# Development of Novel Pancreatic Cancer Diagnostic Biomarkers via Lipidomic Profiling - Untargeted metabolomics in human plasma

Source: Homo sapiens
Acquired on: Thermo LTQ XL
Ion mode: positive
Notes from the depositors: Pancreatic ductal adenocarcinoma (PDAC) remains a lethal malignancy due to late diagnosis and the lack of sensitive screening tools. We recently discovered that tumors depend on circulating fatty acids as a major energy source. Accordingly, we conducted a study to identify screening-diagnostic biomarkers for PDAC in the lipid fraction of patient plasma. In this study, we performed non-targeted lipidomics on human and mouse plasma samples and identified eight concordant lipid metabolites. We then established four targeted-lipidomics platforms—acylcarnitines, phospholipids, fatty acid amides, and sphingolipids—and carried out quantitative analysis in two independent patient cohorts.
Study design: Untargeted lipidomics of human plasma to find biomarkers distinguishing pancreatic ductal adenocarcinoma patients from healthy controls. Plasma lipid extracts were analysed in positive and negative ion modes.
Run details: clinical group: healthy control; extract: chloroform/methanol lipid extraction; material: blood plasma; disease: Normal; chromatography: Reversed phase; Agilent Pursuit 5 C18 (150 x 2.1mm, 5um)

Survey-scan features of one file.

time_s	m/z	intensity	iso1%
35	62.068	6.3e5	-
45	121.122	5.3e7	-
45	302.143	7.7e5	-
63	199.169	6.0e5	-
66	138.906	7.8e5	-
67	80.947	1.1e6	-
68	203.052	2.6e6	-
68	217.104	2.2e6	-
68	301.140	9.5e6	-
68	116.070	1.0e6	-
71	302.143	1.5e6	-
74	118.086	2.4e6	-
75	317.114	2.6e6	-
75	281.171	2.0e6	-
76	83.046	1.2e7	-
76	90.976	4.2e6	-
76	158.963	3.2e6	-
76	226.951	2.8e6	-
76	242.925	1.9e6	-
76	106.950	1.7e6	-
77	157.083	2.3e6	-
77	414.214	1.2e6	-
78	122.057	3.2e6	-
79	166.086	1.6e6	-
79	100.075	1.3e6	-
79	132.101	4.5e6	-
81	245.135	2.3e6	-
85	399.244	8.5e5	-
88	122.125	4.0e6	-
88	205.084	1.3e6	-
90	207.158	4.9e6	-
90	229.140	4.7e6	-
90	163.132	2.4e6	-
90	224.185	2.2e6	-
90	185.114	1.4e6	-
92	359.203	2.0e6	-
92	391.229	1.9e6	-
97	205.085	1.3e6	-
101	121.122	5.6e7	-
101	103.111	2.4e7	-
